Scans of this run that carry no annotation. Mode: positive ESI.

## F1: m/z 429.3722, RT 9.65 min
DOMINANT (above 50% of base peak):
165.0910
MAJOR (20-50%):
57.0706
MINOR (5-20%):
163.1117; 71.0861; 205.1225; 191.1066; 177.0910; 149.0961; 85.1017; 164.0833

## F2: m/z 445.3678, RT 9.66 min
DOMINANT (above 50% of base peak):
69.0703; 57.0704; 137.0593; 139.0750; 71.0859; 83.0858; 97.1013
MAJOR (20-50%):
81.0702; 95.0856; 85.1014

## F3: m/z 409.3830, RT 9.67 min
DOMINANT (above 50% of base peak):
95.0859; 137.1324; 81.0704
MAJOR (20-50%):
109.1014; 123.1169; 121.1013; 107.0856; 135.1168; 69.0705; 149.1325

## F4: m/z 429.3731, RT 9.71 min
DOMINANT (above 50% of base peak):
165.0909
MINOR (5-20%):
57.0706; 163.1116; 71.0861; 205.1221; 177.0908; 191.1065; 149.0959; 164.0830; 85.1016

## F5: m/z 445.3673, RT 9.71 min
DOMINANT (above 50% of base peak):
139.0753; 69.0704; 57.0705; 83.0860; 97.1016
MAJOR (20-50%):
95.0858; 81.0704; 71.0861; 137.0597; 165.0912

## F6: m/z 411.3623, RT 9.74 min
DOMINANT (above 50% of base peak):
83.0860; 411.3620; 81.0704
MAJOR (20-50%):
97.0651; 69.0705; 109.0650; 55.0549; 57.0706
MINOR (5-20%):
95.0858; 71.0861

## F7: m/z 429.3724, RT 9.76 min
DOMINANT (above 50% of base peak):
165.0909
MINOR (5-20%):
57.0706; 163.1117; 205.1222; 71.0861; 191.1065; 177.0911; 149.0961; 85.1016; 164.0832

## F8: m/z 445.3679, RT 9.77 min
DOMINANT (above 50% of base peak):
139.0751; 69.0704; 57.0705; 83.0859; 95.0857; 81.0703; 71.0860
MAJOR (20-50%):
97.1015; 165.0905; 109.1015

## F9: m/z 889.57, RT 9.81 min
DOMINANT (above 50% of base peak):
550.2534; 532.2424; 610.2738; 504.2485; 549.2485; 560.2373; 592.2645; 531.2397
MAJOR (20-50%):
503.2436; 609.2708

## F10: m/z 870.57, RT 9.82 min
DOMINANT (above 50% of base peak):
533.2551; 593.2761
MAJOR (20-50%):
592.2683
MINOR (5-20%):
459.2177; 519.2391; 460.2248
TRACE (below 5%):
532.2461; 531.2396; 492.2529; 461.2332

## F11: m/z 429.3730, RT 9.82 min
DOMINANT (above 50% of base peak):
165.0910
MINOR (5-20%):
57.0706; 163.1117; 177.0910; 191.1065; 205.1221; 71.0861; 149.0961; 164.0833; 85.1017

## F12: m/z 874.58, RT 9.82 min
DOMINANT (above 50% of base peak):
594.2783; 595.2820; 534.2581; 535.2615
MAJOR (20-50%):
593.2735; 533.2551; 596.2852
MINOR (5-20%):
536.2650; 461.2267; 460.2216

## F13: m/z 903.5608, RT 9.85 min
DOMINANT (above 50% of base peak):
519.2399; 565.2441; 592.2682; 531.2402; 591.2616; 537.2527; 533.2592; 547.2345; 459.2178
MAJOR (20-50%):
625.2632

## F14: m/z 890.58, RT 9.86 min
DOMINANT (above 50% of base peak):
550.2523; 551.2563; 532.2421; 533.2452; 504.2466; 611.2758; 610.2731; 505.2514; 593.2667; 592.2636

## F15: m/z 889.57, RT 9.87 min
DOMINANT (above 50% of base peak):
550.2538; 532.2429; 610.2741; 504.2486; 549.2485; 592.2640; 560.2376; 503.2446; 531.2396
MAJOR (20-50%):
609.2697

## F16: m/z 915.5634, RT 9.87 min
DOMINANT (above 50% of base peak):
577.2449; 549.2506; 609.2707
MAJOR (20-50%):
531.2397; 608.2642; 591.2609; 637.2664; 550.2539; 578.2476
MINOR (5-20%):
535.2316

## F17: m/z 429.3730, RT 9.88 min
DOMINANT (above 50% of base peak):
165.0912
MINOR (5-20%):
57.0707; 205.1225; 163.1119; 177.0912; 71.0862; 191.1067; 149.0963; 164.0834; 85.1018

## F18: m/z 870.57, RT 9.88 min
DOMINANT (above 50% of base peak):
533.2556; 593.2766
MAJOR (20-50%):
592.2689
MINOR (5-20%):
459.2182; 519.2395; 460.2249
TRACE (below 5%):
531.2404; 532.2465; 492.2530; 461.2337

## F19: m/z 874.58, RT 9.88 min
DOMINANT (above 50% of base peak):
594.2785; 595.2822; 534.2584; 535.2616
MAJOR (20-50%):
593.2737; 533.2554; 596.2850
MINOR (5-20%):
536.2648; 460.2220; 461.2270

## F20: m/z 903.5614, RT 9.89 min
DOMINANT (above 50% of base peak):
592.2676; 531.2403; 519.2415; 520.2454; 533.2573; 537.2507; 565.2423; 532.2443; 593.2700; 547.2322

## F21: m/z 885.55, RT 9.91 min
DOMINANT (above 50% of base peak):
547.2331
MAJOR (20-50%):
503.2450; 607.2536; 549.2491; 608.2615; 548.2375
MINOR (5-20%):
475.2070; 501.2294; 579.2626; 535.2291

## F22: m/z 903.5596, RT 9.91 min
DOMINANT (above 50% of base peak):
519.2408; 565.2446; 592.2685; 531.2390; 533.2581; 537.2534; 547.2352
MAJOR (20-50%):
459.2174; 597.2716; 520.2447

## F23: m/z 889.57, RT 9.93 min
DOMINANT (above 50% of base peak):
550.2526; 532.2419; 610.2728; 504.2474; 592.2628; 549.2476; 560.2363; 503.2433
MAJOR (20-50%):
531.2386; 609.2686

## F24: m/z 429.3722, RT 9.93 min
DOMINANT (above 50% of base peak):
165.0912
MINOR (5-20%):
57.0707; 163.1119; 177.0912; 205.1227; 191.1068; 71.0862; 149.0963; 85.1018; 164.0834

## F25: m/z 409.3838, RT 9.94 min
DOMINANT (above 50% of base peak):
95.0861; 137.1327; 109.1016; 81.0705
MAJOR (20-50%):
229.1953; 123.1172; 121.1015; 135.1170; 149.1327; 107.0860

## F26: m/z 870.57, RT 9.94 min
DOMINANT (above 50% of base peak):
533.2545; 593.2754
MAJOR (20-50%):
592.2677
MINOR (5-20%):
459.2171; 519.2383; 460.2240
TRACE (below 5%):
531.2390; 532.2457; 492.2521; 461.2326

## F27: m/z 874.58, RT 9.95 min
DOMINANT (above 50% of base peak):
594.2775; 595.2812; 534.2574; 535.2607
MAJOR (20-50%):
593.2728; 533.2542; 596.2839
MINOR (5-20%):
536.2636; 461.2265; 460.2214

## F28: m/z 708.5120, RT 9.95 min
DOMINANT (above 50% of base peak):
495.2663; 439.2037
MAJOR (20-50%):
496.2698
MINOR (5-20%):
440.2075; 551.3286; 383.1409; 57.0707; 497.2730
TRACE (below 5%):
552.3318; 64.0273

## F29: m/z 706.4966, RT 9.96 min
DOMINANT (above 50% of base peak):
495.2660
MAJOR (20-50%):
439.2033
MINOR (5-20%):
496.2694; 383.1408; 551.3292; 440.2063; 57.0706
TRACE (below 5%):
552.3324

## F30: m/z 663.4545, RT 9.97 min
DOMINANT (above 50% of base peak):
439.2030; 495.2655
MAJOR (20-50%):
383.1402
MINOR (5-20%):
57.0706; 496.2689; 440.2062; 327.0771
TRACE (below 5%):
384.1428; 663.4615; 551.3281

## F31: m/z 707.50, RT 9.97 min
DOMINANT (above 50% of base peak):
495.2655; 439.2028
MAJOR (20-50%):
496.2690
MINOR (5-20%):
440.2065; 383.1398; 551.3280; 57.0706
TRACE (below 5%):
552.3316; 384.1429; 497.2728

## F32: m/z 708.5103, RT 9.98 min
DOMINANT (above 50% of base peak):
495.2656; 439.2026
MAJOR (20-50%):
496.2690; 440.2062
MINOR (5-20%):
551.3291; 497.2709; 383.1409; 552.3320; 57.0706
TRACE (below 5%):
441.2083

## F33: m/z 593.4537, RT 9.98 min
DOMINANT (above 50% of base peak):
593.4524; 533.2541
MAJOR (20-50%):
534.2572
MINOR (5-20%):
460.2234; 64.0247; 461.2296
TRACE (below 5%):
327.1558; 505.2223; 492.2530; 447.2165

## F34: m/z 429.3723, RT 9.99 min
DOMINANT (above 50% of base peak):
165.0911
MINOR (5-20%):
57.0706; 177.0911; 163.1117; 205.1224; 71.0862; 191.1067; 149.0962; 85.1017; 164.0833

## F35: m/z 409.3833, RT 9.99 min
DOMINANT (above 50% of base peak):
95.0859; 137.1325; 109.1015; 81.0704
MAJOR (20-50%):
123.1169; 229.1950; 121.1014; 149.1326; 135.1167; 107.0858

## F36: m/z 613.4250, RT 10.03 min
DOMINANT (above 50% of base peak):
95.0858; 119.0855; 107.0856; 93.0702; 121.1012; 81.0703; 64.0387; 145.1009; 55.0549; 109.1014

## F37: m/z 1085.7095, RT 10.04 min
DOMINANT (above 50% of base peak):
531.2397; 559.2345
MAJOR (20-50%):
515.2448; 591.2609; 485.2342
MINOR (5-20%):
503.2448; 81.0705; 609.2700; 532.2430; 549.2499

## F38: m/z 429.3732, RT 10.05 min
DOMINANT (above 50% of base peak):
165.0908
MINOR (5-20%):
57.0705; 163.1115; 71.0860; 177.0909; 191.1064; 205.1220; 149.0960; 164.0829; 85.1016

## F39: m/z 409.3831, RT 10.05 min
DOMINANT (above 50% of base peak):
95.0859; 109.1013; 137.1324
MAJOR (20-50%):
81.0704; 123.1168; 121.1012; 149.1323; 135.1168; 107.0857; 69.0704

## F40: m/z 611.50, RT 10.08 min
DOMINANT (above 50% of base peak):
165.0909
MAJOR (20-50%):
166.0943
MINOR (5-20%):
217.1223; 181.1222; 111.0443; 203.1064
TRACE (below 5%):
71.0861; 163.1121; 177.0907; 205.1224

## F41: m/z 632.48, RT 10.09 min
DOMINANT (above 50% of base peak):
204.1120
MINOR (5-20%):
147.0419; 451.3560; 367.1873
TRACE (below 5%):
632.4775; 365.1704; 93.0702; 109.1014; 95.0857; 121.1016

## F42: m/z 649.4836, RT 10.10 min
DOMINANT (above 50% of base peak):
468.3574; 204.1117
MAJOR (20-50%):
383.1810; 631.4696
MINOR (5-20%):
147.0415; 148.0490; 469.3591; 187.0362; 454.3384; 121.1011

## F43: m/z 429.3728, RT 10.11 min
DOMINANT (above 50% of base peak):
165.0909
MINOR (5-20%):
57.0706; 163.1116; 205.1222; 71.0861; 177.0907; 191.1064; 149.0960; 95.0859; 85.1016

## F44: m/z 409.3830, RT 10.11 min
DOMINANT (above 50% of base peak):
95.0859; 109.1014; 137.1324
MAJOR (20-50%):
81.0704; 123.1169; 149.1324; 121.1011; 107.0858; 69.0704; 135.1170

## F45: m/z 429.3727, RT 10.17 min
DOMINANT (above 50% of base peak):
165.0909
MINOR (5-20%):
57.0706; 163.1116; 71.0861; 191.1064; 205.1223; 177.0909; 149.0959; 164.0831; 85.1016

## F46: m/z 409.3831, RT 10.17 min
DOMINANT (above 50% of base peak):
95.0859; 109.1014
MAJOR (20-50%):
137.1325; 123.1170; 81.0702; 121.1013; 135.1165; 107.0857; 203.1794
MINOR (5-20%):
149.1325

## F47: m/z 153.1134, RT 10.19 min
DOMINANT (above 50% of base peak):
153.1131; 112.0871; 136.0867
MAJOR (20-50%):
111.0917; 95.0607; 110.0715
MINOR (5-20%):
109.0763; 70.0656; 85.0764; 71.0608

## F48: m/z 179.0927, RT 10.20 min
DOMINANT (above 50% of base peak):
137.0820
MAJOR (20-50%):
56.0138; 95.0606
MINOR (5-20%):
97.0399; 179.0930; 136.0867; 110.0715; 161.0819; 68.0500; 138.1023

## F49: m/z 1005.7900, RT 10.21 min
DOMINANT (above 50% of base peak):
1005.7882
MINOR (5-20%):
245.1501; 973.7469; 465.3326; 259.1669; 121.1015; 95.0858; 381.2741; 107.0855; 532.4035

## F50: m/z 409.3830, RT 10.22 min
DOMINANT (above 50% of base peak):
95.0858; 109.1013; 137.1323
MAJOR (20-50%):
81.0703; 121.1012; 123.1168; 149.1323; 203.1791; 135.1167; 107.0856

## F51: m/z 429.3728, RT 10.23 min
DOMINANT (above 50% of base peak):
165.0908
MINOR (5-20%):
57.0705; 163.1115; 205.1219; 191.1063; 177.0908; 71.0861; 149.0959; 164.0828; 95.0858

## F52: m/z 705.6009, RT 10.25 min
DOMINANT (above 50% of base peak):
705.5993
TRACE (below 5%):
495.2642; 81.0705; 95.0859; 121.1021; 109.1016; 439.2013; 57.9453; 67.0548; 179.8634

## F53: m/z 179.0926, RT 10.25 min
DOMINANT (above 50% of base peak):
137.0820
MAJOR (20-50%):
56.0138; 95.0607; 97.0398
MINOR (5-20%):
179.0932; 136.0868; 110.0716; 162.1022; 138.1022; 97.0760

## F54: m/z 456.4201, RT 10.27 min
DOMINANT (above 50% of base peak):
456.4201
MAJOR (20-50%):
81.0703
MINOR (5-20%):
60.0450; 95.0858; 93.0702
TRACE (below 5%):
107.0860; 109.1013; 71.0861; 121.1015; 57.0705

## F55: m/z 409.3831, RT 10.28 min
DOMINANT (above 50% of base peak):
95.0858; 109.1013; 137.1322; 81.0703
MAJOR (20-50%):
123.1168; 121.1011; 149.1323; 135.1167; 231.2101; 107.0856

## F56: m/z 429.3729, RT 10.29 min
DOMINANT (above 50% of base peak):
165.0907
MINOR (5-20%):
57.0705; 205.1220; 163.1115; 71.0860; 191.1062; 177.0905; 164.0828; 149.0958; 95.0859

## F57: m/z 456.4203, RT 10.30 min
DOMINANT (above 50% of base peak):
456.4196
MAJOR (20-50%):
81.0703
MINOR (5-20%):
60.0450; 95.0857; 93.0701; 70.0657; 107.0858; 71.0861; 57.0704; 161.1327

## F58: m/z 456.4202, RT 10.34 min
DOMINANT (above 50% of base peak):
456.4203
MAJOR (20-50%):
81.0703
MINOR (5-20%):
60.0450; 95.0858; 107.0856; 93.0700
TRACE (below 5%):
161.1322; 70.0656; 71.0860; 57.0705

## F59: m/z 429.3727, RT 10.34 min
DOMINANT (above 50% of base peak):
165.0909
MINOR (5-20%):
57.0705; 163.1116; 191.1064; 205.1223; 71.0861; 177.0910; 149.0959; 164.0830; 95.0859

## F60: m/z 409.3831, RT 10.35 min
DOMINANT (above 50% of base peak):
95.0859; 81.0703; 109.1013; 137.1324
MAJOR (20-50%):
121.1012; 149.1322; 123.1167; 135.1169; 107.0858; 69.0704

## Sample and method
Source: Euphorbiaceae
Mass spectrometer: Q-Exactive Plus
Preparation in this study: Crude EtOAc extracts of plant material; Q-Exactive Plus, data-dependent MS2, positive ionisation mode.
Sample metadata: extract: ethyl acetate; method: Q-Exactive Plus, ddMS2, positive mode; setting: New Caledonia; material: plant crude extract
Project: New Caledonian Euphorbiaceae part1
